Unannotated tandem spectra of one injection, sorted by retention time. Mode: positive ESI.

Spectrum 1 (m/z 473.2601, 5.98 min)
Mass	relative abundance
86.0277	0.14
130.0228	0.27
174.0326	0.22
176.0124	0.14
176.0485	0.39
218.0267	0.53
220.0428	1.00
234.0612	0.26
236.0381	0.20
246.0246	0.12
262.0577	0.15
264.0352	0.90
265.0392	0.15
266.0505	0.13
278.0904	0.17
280.0649	0.38
281.0620	0.90
282.0485	0.62

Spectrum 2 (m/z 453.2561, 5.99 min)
Mass	relative abundance
152.0095	0.04
164.0112	0.09
192.0824	0.06
192.9901	0.19
220.0789	0.58
238.0912	0.09
266.0876	1.00
453.2554	0.11

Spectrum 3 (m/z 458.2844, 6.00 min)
Mass	relative abundance
164.0114	0.05
220.0788	0.37
221.0824	0.05
238.0907	0.04
266.0874	1.00
267.0908	0.16

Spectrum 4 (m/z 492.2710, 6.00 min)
Mass	relative abundance
91.0232	0.13
131.0226	0.04
152.0106	0.05
254.0652	0.11
272.0785	0.05
280.0462	0.04
300.0737	1.00
301.0771	0.21

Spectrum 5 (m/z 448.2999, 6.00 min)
Mass	relative abundance
81.0379	0.18
95.0554	0.16
109.0721	0.15
143.0083	0.16
164.0112	0.25
171.0072	0.14
191.1583	0.16
193.0294	0.11
206.0615	0.54
207.0650	0.46
210.0221	0.26
224.0733	0.12
252.0716	0.69
253.0742	1.00
254.0511	0.27
254.0769	0.28
415.1443	0.13
445.2574	0.12

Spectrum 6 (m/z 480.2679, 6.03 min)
Mass	relative abundance
244.0782	0.13
288.0710	1.00
289.0742	0.18
357.2315	0.09
436.2773	0.04

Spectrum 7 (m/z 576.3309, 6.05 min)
Mass	relative abundance
107.0202	0.26
164.0111	0.08
165.0318	0.10
210.0210	0.40
211.0241	0.04
316.0696	1.00
317.0728	0.19

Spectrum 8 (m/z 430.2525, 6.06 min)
Mass	relative abundance
150.0300	0.08
178.0285	0.54
179.0317	0.06
210.0574	0.14
218.0634	0.07
236.0747	0.15
238.0544	1.00
239.0576	0.15

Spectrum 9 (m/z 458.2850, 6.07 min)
Mass	relative abundance
152.0103	0.05
164.0117	0.11
192.0818	0.05
220.0788	0.43
221.0822	0.06
238.0911	0.06
266.0526	0.04
266.0874	1.00
267.0909	0.14

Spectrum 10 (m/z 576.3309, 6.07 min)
Mass	relative abundance
107.0202	0.26
152.0100	0.04
164.0114	0.07
165.0324	0.09
210.0210	0.44
316.0699	1.00
317.0724	0.21
318.0771	0.05

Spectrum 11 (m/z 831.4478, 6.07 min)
Mass	relative abundance
254.0143	0.03
268.0308	0.14
269.0344	0.01
271.0427	0.01
285.0583	0.24
286.0599	0.03
351.1093	0.01
487.2376	0.05
488.2395	0.02
621.2452	0.01
622.2335	0.02
639.2562	0.12
640.2585	0.05
641.2653	0.03
813.4380	0.01
814.4235	0.06
815.4268	0.03
831.4471	1.00

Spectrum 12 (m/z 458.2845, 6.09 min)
Mass	relative abundance
164.0112	0.10
192.0815	0.04
220.0418	0.07
220.0788	0.43
221.0822	0.06
238.0912	0.05
246.0601	0.16
266.0519	0.07
266.0872	1.00
267.0905	0.14

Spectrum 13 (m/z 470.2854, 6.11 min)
Mass	relative abundance
164.0114	0.37
166.0268	0.05
182.0240	0.06
210.0208	1.00
211.0241	0.11

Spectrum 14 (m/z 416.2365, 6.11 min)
Mass	relative abundance
150.0318	0.08
178.0283	0.61
179.0320	0.05
196.0409	0.07
222.0576	0.04
224.0378	1.00
225.0409	0.12

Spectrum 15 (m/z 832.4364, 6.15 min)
Mass	relative abundance
191.1579	0.02
254.0150	0.02
268.0316	0.08
285.0581	0.11
286.0428	0.33
287.0444	0.03
440.3093	0.03
448.0463	0.02
450.0614	0.04
488.2278	0.03
622.2318	0.03
639.2556	0.07
640.2422	0.17
641.2432	0.05
642.2509	0.02
814.4214	0.04
815.4244	0.03
832.4340	1.00

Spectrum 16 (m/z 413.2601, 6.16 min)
Mass	relative abundance
150.0314	0.09
178.0284	0.65
179.0336	0.05
196.0390	0.08
220.0791	1.00
221.0828	0.16
222.0591	0.07
224.0375	0.78
225.0414	0.04
232.0804	0.11
246.0951	0.05
258.1344	0.07
276.1447	0.08
369.2675	0.18
413.2595	0.63

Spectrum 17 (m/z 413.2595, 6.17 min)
Mass	relative abundance
150.0299	0.04
178.0283	0.43
196.0398	0.05
220.0786	0.91
221.0832	0.18
224.0377	0.53
232.0793	0.10
246.0964	0.06
258.1339	0.09
276.1461	0.04
337.2398	0.04
344.2106	0.05
369.2667	0.33
370.2705	0.10
413.2589	1.00

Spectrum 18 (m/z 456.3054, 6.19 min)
Mass	relative abundance
168.0429	0.17
178.0277	0.05
196.0405	1.00
197.0436	0.11
220.0428	0.05
220.0789	0.11
266.0519	0.06
266.0879	0.27

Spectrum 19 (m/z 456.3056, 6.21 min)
Mass	relative abundance
164.0104	0.06
168.0431	0.18
178.0292	0.07
196.0403	1.00
197.0434	0.12
220.0422	0.14
220.0786	0.25
266.0515	0.14
266.0873	0.69
267.0901	0.07

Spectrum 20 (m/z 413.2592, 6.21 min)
Mass	relative abundance
95.0552	0.04
150.0299	0.11
151.0152	0.06
178.0280	0.68
179.0305	0.05
196.0421	0.07
220.0784	0.12
222.0598	0.09
224.0376	1.00
225.0421	0.05
413.2593	0.09

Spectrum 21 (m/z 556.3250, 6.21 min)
Mass	relative abundance
207.0129	0.14
223.0464	0.79
224.0439	0.17
225.0252	0.36
259.2257	0.17
264.0332	0.13
266.9840	0.14
281.0370	0.26
284.9951	0.52
296.0645	0.45
297.0672	0.13
299.0497	0.50
300.0509	0.15
355.0605	1.00
356.0612	0.33
357.0589	0.20
369.1218	0.12
371.0908	0.16

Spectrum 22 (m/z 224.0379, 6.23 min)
Mass	relative abundance
95.0177	0.09
123.0167	0.40
150.0309	0.36
151.0140	0.16
178.0281	0.55
222.1673	1.00

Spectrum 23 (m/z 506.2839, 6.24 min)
Mass	relative abundance
202.0278	0.14
246.0209	1.00
247.0228	0.11
462.2924	0.06
506.2836	0.04

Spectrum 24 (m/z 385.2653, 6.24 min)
Mass	relative abundance
95.0544	0.14
109.0717	0.11
123.0887	0.06
124.9973	0.17
135.0947	0.06
139.0110	0.07
149.1103	0.09
151.0112	0.06
167.0467	0.07
168.0437	0.29
173.1092	0.06
177.1436	0.06
178.0294	0.11
181.0612	0.06
192.0437	0.11
193.0668	0.08
196.0402	1.00
383.2658	0.06

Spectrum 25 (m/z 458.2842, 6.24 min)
Mass	relative abundance
164.0112	0.10
168.0430	0.11
192.0807	0.05
196.0408	0.62
197.0429	0.06
220.0427	0.18
220.0787	0.44
221.0830	0.05
238.0905	0.05
264.0845	0.05
266.0507	0.22
266.0872	1.00
267.0905	0.16

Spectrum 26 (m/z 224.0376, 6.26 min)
Mass	relative abundance
70.0319	0.04
123.0171	0.13
148.0867	0.05
150.0301	0.13
151.0144	0.07
178.0283	0.17
222.1675	1.00

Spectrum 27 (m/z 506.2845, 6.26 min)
Mass	relative abundance
107.0201	0.08
202.0290	0.13
210.0209	0.14
246.0214	1.00
247.0228	0.09
316.0686	0.15

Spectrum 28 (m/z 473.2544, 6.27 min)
Mass	relative abundance
81.0373	0.19
95.0548	0.18
122.9805	0.22
123.0898	0.20
130.0233	0.24
149.1083	0.25
166.9751	0.68
184.9869	0.25
194.9721	1.00
210.0212	0.27
212.9843	0.50
218.0273	0.38
220.0418	0.79
264.0350	0.85
278.0888	0.18
280.0682	0.29
281.0618	0.51
282.0471	0.52

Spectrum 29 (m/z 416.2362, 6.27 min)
Mass	relative abundance
150.0319	0.09
151.0154	0.04
155.0099	0.09
178.0286	0.62
179.0320	0.07
196.0403	0.09
224.0375	1.00
225.0410	0.14

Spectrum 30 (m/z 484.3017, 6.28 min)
Mass	relative abundance
150.0313	0.04
178.0284	0.43
179.0319	0.05
196.0409	0.05
224.0376	1.00
225.0406	0.12

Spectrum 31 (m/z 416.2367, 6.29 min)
Mass	relative abundance
81.0376	0.05
150.0309	0.11
151.0140	0.05
178.0283	0.70
179.0318	0.08
196.0405	0.09
224.0375	1.00
225.0407	0.16

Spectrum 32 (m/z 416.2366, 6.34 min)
Mass	relative abundance
81.0374	0.04
150.0314	0.11
152.0115	0.04
178.0286	0.67
179.0314	0.05
196.0405	0.08
222.0581	0.06
224.0371	1.00
225.0407	0.12

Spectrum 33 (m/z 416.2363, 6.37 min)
Mass	relative abundance
150.0313	0.07
152.0101	0.04
178.0282	0.70
179.0307	0.11
196.0414	0.06
222.0567	0.05
224.0374	1.00
225.0398	0.12

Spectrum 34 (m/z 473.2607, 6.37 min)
Mass	relative abundance
130.0236	0.26
176.0125	0.21
176.0489	0.28
191.1610	0.11
210.0199	0.14
218.0262	0.35
220.0424	0.90
234.0576	0.13
236.0384	0.15
237.0698	0.10
246.0205	0.10
262.0529	0.13
264.0360	1.00
265.0390	0.17
278.0899	0.26
280.0680	0.41
281.0636	0.82
282.0484	0.54

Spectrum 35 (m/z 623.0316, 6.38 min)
Mass	relative abundance
289.9307	0.05
393.9616	0.09
413.9715	0.07
415.9651	0.08
455.9802	0.15
457.9780	0.04
475.9862	0.17
477.9843	0.31
478.9843	0.04
540.0019	0.80
541.0058	0.12
558.0151	0.26
621.3785	0.14
623.0310	1.00

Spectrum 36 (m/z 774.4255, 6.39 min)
Mass	relative abundance
81.0383	0.03
109.0724	0.03
121.0746	0.03
137.1079	0.03
184.0524	0.20
191.1593	0.03
214.0140	0.03
228.0330	0.60
229.0356	0.05
240.0333	0.04
390.0381	0.06
392.0545	0.06
430.2161	0.04
564.2213	0.04
582.2339	0.22
583.2331	0.11
584.2461	0.04
774.4236	1.00

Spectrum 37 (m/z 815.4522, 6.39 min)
Mass	relative abundance
81.0375	0.17
95.0554	0.22
109.0712	0.14
121.0741	0.20
135.0913	0.20
137.1060	0.22
149.1092	0.18
182.0244	0.20
184.0525	1.00
189.1455	0.12
191.1592	0.44
241.0652	0.14
250.0193	0.26
267.0478	0.33
386.0428	0.18
403.0725	0.13
593.2495	0.19
815.4619	0.12

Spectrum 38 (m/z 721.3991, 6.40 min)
Mass	relative abundance
95.0553	0.11
109.0712	0.11
119.0584	0.08
120.9391	0.16
121.0732	0.17
123.0905	0.14
135.0904	0.21
137.1061	0.13
149.1079	0.13
189.1425	0.11
191.1595	1.00
192.1616	0.14
305.0160	0.15
599.5018	0.51
600.5042	0.20
621.4861	0.83
622.4889	0.25
719.4648	0.32

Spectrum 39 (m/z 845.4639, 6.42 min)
Mass	relative abundance
135.0899	0.02
184.0518	0.06
191.1588	0.03
240.0359	0.02
268.0313	0.02
282.0476	0.15
283.0493	0.02
299.0747	0.27
300.0758	0.03
501.2588	0.04
636.2474	0.03
653.2738	0.14
654.2729	0.05
655.2811	0.02
827.4558	0.02
828.4401	0.06
829.4432	0.03
845.4646	1.00

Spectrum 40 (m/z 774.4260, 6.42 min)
Mass	relative abundance
109.0717	0.04
182.0235	0.03
184.0523	0.19
191.1595	0.07
228.0331	0.54
229.0359	0.08
240.0327	0.03
294.0818	0.03
362.0401	0.03
390.0369	0.05
392.0544	0.07
430.2165	0.06
564.2188	0.04
582.2336	0.26
583.2340	0.08
584.2448	0.05
756.4142	0.03
774.4245	1.00

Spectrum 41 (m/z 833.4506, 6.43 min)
Mass	relative abundance
95.0544	0.06
109.0721	0.11
121.0736	0.06
135.0910	0.12
137.1063	0.08
149.1087	0.07
177.1438	0.06
189.1446	0.05
191.1590	1.00
192.1620	0.16
268.0314	0.05
285.0566	0.07
523.2291	0.05
573.4877	0.07
639.2572	0.05
815.4444	0.05
831.4478	0.25
833.4440	0.07

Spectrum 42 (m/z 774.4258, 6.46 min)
Mass	relative abundance
109.0727	0.03
137.1080	0.03
184.0518	0.16
191.1578	0.05
214.0159	0.03
228.0327	0.56
229.0367	0.06
240.0305	0.03
390.0401	0.04
392.0545	0.05
413.1885	0.02
564.2250	0.03
581.2001	0.05
582.2307	0.27
583.2311	0.07
584.2429	0.05
757.4268	0.02
774.4237	1.00

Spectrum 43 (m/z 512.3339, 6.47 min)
Mass	relative abundance
206.0621	0.37
207.0653	0.05
252.0707	1.00
253.0736	0.13

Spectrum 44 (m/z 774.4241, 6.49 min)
Mass	relative abundance
95.0561	0.05
109.0725	0.04
135.0910	0.05
137.1064	0.05
184.0531	0.20
189.1439	0.04
191.1584	0.10
228.0328	0.58
229.0367	0.05
240.0347	0.04
242.0497	0.14
294.0839	0.04
390.0385	0.08
392.0561	0.05
430.2130	0.05
582.2333	0.27
583.2408	0.09
774.4246	1.00

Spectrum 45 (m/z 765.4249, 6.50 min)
Mass	relative abundance
109.0719	0.38
123.0902	0.31
135.0908	0.33
137.1075	0.29
149.1084	0.35
183.0077	0.72
184.0525	0.47
191.1594	0.57
199.0046	0.21
211.0055	0.31
213.0205	0.31
235.0435	0.21
243.0345	1.00
289.0909	0.29
371.1754	0.49
385.1960	0.29
435.2318	0.33
765.4222	0.24

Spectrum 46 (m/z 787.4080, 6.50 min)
Mass	relative abundance
123.0894	0.05
184.0527	0.21
191.1596	0.06
219.9806	0.05
247.0078	0.05
265.0171	1.00
266.0211	0.09
337.2622	0.05
398.1973	0.07
407.1756	0.05
425.1891	0.05
455.1963	0.04
457.2148	0.79
458.2169	0.23
595.2112	0.12
599.5016	0.46
600.5062	0.25
787.4080	0.19

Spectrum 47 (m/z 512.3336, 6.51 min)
Mass	relative abundance
164.0124	0.06
178.0636	0.04
206.0618	0.28
207.0652	0.06
210.0209	0.05
252.0710	1.00
253.0739	0.14

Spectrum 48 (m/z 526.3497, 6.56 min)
Mass	relative abundance
220.0793	0.24
221.0818	0.04
266.0873	1.00
267.0909	0.16

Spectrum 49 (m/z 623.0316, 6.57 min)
Mass	relative abundance
269.9221	0.04
287.9350	0.05
289.9303	0.06
331.9427	0.08
351.9532	0.07
353.9444	0.06
355.0614	0.09
393.9623	0.15
413.9716	0.10
415.9635	0.12
455.9834	0.14
457.9773	0.05
475.9901	0.18
477.9843	0.30
540.0031	0.77
541.0071	0.09
558.0168	0.27
623.0322	1.00

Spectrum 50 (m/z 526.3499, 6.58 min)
Mass	relative abundance
164.0107	0.05
220.0787	0.28
266.0874	1.00
267.0915	0.16

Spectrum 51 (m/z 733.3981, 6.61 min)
Mass	relative abundance
81.0373	0.07
95.0548	0.12
109.0728	0.09
121.0737	0.10
123.0904	0.10
135.0904	0.11
137.1067	0.19
149.1087	0.10
177.1427	0.09
184.0518	0.29
189.1422	0.10
191.1591	1.00
192.1615	0.11
301.2029	0.07
345.1951	0.08
463.1701	0.07
619.3784	0.11
687.3904	0.07

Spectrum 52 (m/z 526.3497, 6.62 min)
Mass	relative abundance
220.0786	0.24
266.0521	0.05
266.0876	1.00
267.0910	0.13

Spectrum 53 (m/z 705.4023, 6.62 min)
Mass	relative abundance
109.0719	0.15
121.0741	0.12
123.0887	0.13
135.0898	0.13
137.1074	0.20
149.1098	0.07
177.1418	0.10
189.1439	0.12
191.1589	1.00
192.1644	0.15
463.1668	0.08
481.1803	0.08
511.2301	0.12
513.2086	0.12
685.4095	0.24
686.4144	0.09
703.4189	0.12
705.4014	0.13

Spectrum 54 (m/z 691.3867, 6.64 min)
Mass	relative abundance
95.0540	0.12
109.0726	0.09
121.0747	0.10
123.0899	0.17
135.0905	0.14
137.1066	0.13
149.1085	0.10
177.1425	0.11
189.1427	0.09
191.1592	1.00
192.1613	0.16
419.1790	0.12
463.1689	0.10
481.1812	0.15
499.1918	0.16
549.4856	0.82
550.4888	0.34
691.3882	0.24

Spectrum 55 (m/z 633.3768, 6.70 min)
Mass	relative abundance
409.1553	0.19
410.1552	0.03
441.1817	0.71
442.1862	0.21
443.1897	0.03
601.3461	0.06
633.3756	1.00

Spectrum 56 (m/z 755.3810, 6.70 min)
Mass	relative abundance
121.0740	0.10
123.0903	0.12
137.1081	0.13
149.1086	0.12
184.0527	0.60
191.1589	0.17
263.2218	0.16
319.2145	0.19
519.1956	0.10
563.1882	0.38
564.1887	0.12
599.5017	1.00
600.5074	0.26
655.4926	0.36
656.4941	0.20
723.3540	0.10
739.3906	0.18
755.3773	0.50

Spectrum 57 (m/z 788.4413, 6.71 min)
Mass	relative abundance
95.0544	0.10
109.0718	0.10
137.1060	0.18
149.1092	0.09
177.1411	0.08
184.0520	0.47
189.1436	0.09
191.1589	0.26
242.0496	0.50
243.0513	0.07
263.2252	0.08
423.1754	0.08
596.2466	0.26
597.2478	0.17
599.5019	0.15
600.5032	0.24
601.5086	0.09
788.4410	1.00

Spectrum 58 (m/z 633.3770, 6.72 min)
Mass	relative abundance
191.1595	0.03
200.9958	0.04
391.1431	0.03
392.1512	0.03
409.1554	0.28
410.1586	0.07
441.1826	0.70
442.1833	0.19
443.1937	0.05
601.3483	0.04
633.3751	1.00

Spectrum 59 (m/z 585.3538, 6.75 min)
Mass	relative abundance
253.0306	0.10
393.1588	1.00
394.1638	0.23
445.2300	0.05
585.3558	0.49

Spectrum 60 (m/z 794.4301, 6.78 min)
Mass	relative abundance
174.9781	0.27
191.1590	0.06
258.0222	1.00
259.0258	0.14
367.1798	0.11
410.0411	0.28
411.0442	0.06
450.2195	0.91
451.2226	0.26
602.2359	0.36
603.2367	0.11
794.4263	0.39

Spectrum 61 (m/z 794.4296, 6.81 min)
Mass	relative abundance
123.0889	0.05
135.0902	0.05
137.1077	0.05
174.9777	0.32
184.0536	0.10
191.1597	0.22
258.0217	0.97
259.0225	0.14
367.1767	0.11
410.0407	0.28
411.0371	0.06
450.2191	1.00
451.2210	0.33
602.2383	0.37
603.2368	0.15
604.2468	0.08
791.3964	0.06
794.4296	0.47

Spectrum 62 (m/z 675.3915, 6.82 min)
Mass	relative abundance
81.0388	0.05
95.0551	0.11
109.0722	0.10
121.0731	0.08
123.0903	0.12
135.0927	0.18
137.1057	0.06
149.1051	0.06
177.1413	0.05
189.1439	0.06
191.1588	1.00
192.1633	0.11
293.0165	0.07
465.1833	0.10
485.2078	0.06
561.4821	0.08
657.3806	0.07
675.3898	0.06

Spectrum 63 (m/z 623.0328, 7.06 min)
Mass	relative abundance
289.9311	0.06
329.9486	0.04
331.9402	0.09
351.9494	0.05
353.9456	0.06
393.9606	0.24
413.9699	0.09
415.9667	0.08
455.9808	0.19
457.9777	0.05
475.9894	0.21
477.9850	0.30
478.9858	0.05
540.0035	1.00
541.0067	0.12
558.0186	0.25
559.0175	0.05
623.0303	0.92

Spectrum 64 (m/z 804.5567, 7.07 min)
Mass	relative abundance
86.0650	0.06
146.9574	1.00
164.9690	0.04
263.2218	0.05
465.2354	0.09
599.5042	0.33
600.5070	0.10
621.4857	0.98
622.4894	0.46
623.4930	0.07
745.4819	0.67
746.4850	0.34
747.4837	0.07
804.5569	0.98

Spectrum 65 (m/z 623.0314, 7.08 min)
Mass	relative abundance
125.9641	0.04
289.9294	0.05
331.9446	0.07
351.9491	0.05
353.9424	0.04
393.9655	0.18
413.9711	0.13
415.9661	0.14
455.9824	0.13
457.9785	0.05
475.9931	0.18
477.9855	0.28
540.0050	0.85
541.0085	0.10
558.0139	0.29
559.0175	0.05
621.4165	0.04
623.0328	1.00

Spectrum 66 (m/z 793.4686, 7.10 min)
Mass	relative abundance
121.0753	0.05
135.0928	0.06
146.9577	0.05
174.9771	0.04
184.0519	0.37
191.1576	0.04
258.0218	0.22
450.2187	0.17
451.2188	0.07
601.2715	0.06
602.2391	0.08
603.2430	0.06
621.4866	0.06
638.5909	0.09
745.4901	0.04
751.4451	0.04
791.4570	0.04
793.4673	1.00

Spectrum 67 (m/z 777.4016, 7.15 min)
Mass	relative abundance
184.0524	1.00
393.0137	0.05
585.2089	0.14
586.2117	0.05
777.4004	0.22

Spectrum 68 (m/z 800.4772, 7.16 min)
Mass	relative abundance
86.0639	0.14
95.0550	0.04
109.0723	0.05
146.9573	0.90
164.9693	0.06
263.2246	0.04
465.2319	0.05
599.5029	0.38
600.5053	0.14
607.1837	0.06
621.4855	1.00
622.4845	0.24
623.4925	0.06
638.5864	0.17
639.5907	0.07
745.4786	0.74
746.4863	0.25
798.6672	0.16

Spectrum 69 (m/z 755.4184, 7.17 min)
Mass	relative abundance
184.0528	1.00
185.0549	0.05
191.1573	0.07
263.2216	0.06
575.5015	0.14
599.5040	0.26
600.5077	0.12

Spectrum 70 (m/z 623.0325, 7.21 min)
Mass	relative abundance
167.9846	0.04
269.9187	0.04
331.9425	0.10
351.9516	0.12
353.9409	0.05
373.9489	0.04
393.9674	0.15
413.9725	0.11
415.9673	0.12
455.9852	0.19
457.9893	0.04
475.9874	0.14
477.9848	0.31
540.0045	0.86
541.0113	0.11
558.0166	0.18
623.0303	1.00

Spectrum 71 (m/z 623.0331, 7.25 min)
Mass	relative abundance
289.9313	0.05
331.9414	0.11
351.9517	0.09
391.9712	0.05
393.9621	0.18
394.9619	0.05
395.9519	0.05
413.9723	0.06
415.9677	0.10
455.9764	0.15
457.9749	0.07
475.9920	0.14
477.9849	0.28
540.0023	0.88
541.0108	0.14
558.0154	0.29
621.4135	0.05
623.0310	1.00

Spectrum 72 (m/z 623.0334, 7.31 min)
Mass	relative abundance
282.2636	0.08
299.2932	0.05
331.9458	0.07
351.9522	0.06
371.9626	0.08
393.9696	0.11
413.9711	0.10
415.9648	0.10
455.9822	0.18
457.9806	0.07
475.9921	0.16
477.9868	0.18
540.0033	0.91
541.0057	0.17
558.0162	0.27
559.0172	0.06
621.4132	0.09
623.0312	1.00

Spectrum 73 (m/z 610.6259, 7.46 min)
Mass	relative abundance
95.0551	0.06
195.0773	0.08
211.0729	0.06
219.0824	0.06
281.2803	0.26
282.2664	1.00
283.2702	0.28
299.2946	0.62
300.2955	0.07
309.3158	0.33
310.2997	0.92
311.3011	0.28
327.3243	0.52
328.3280	0.10
365.0961	0.07
416.2047	0.08
565.5681	0.39
566.5718	0.24

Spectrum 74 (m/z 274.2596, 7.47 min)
Mass	relative abundance
88.0454	0.18
100.0460	0.05
102.0605	0.07
105.0417	0.07
106.0547	0.10
256.2505	0.15
257.2544	0.08
274.2603	1.00

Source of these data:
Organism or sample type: Chroogomphus tometosus
MS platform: impact HD
This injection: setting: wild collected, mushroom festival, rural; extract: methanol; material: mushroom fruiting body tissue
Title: Mount Pisgah Mushrooms 2019 Samples
Accession: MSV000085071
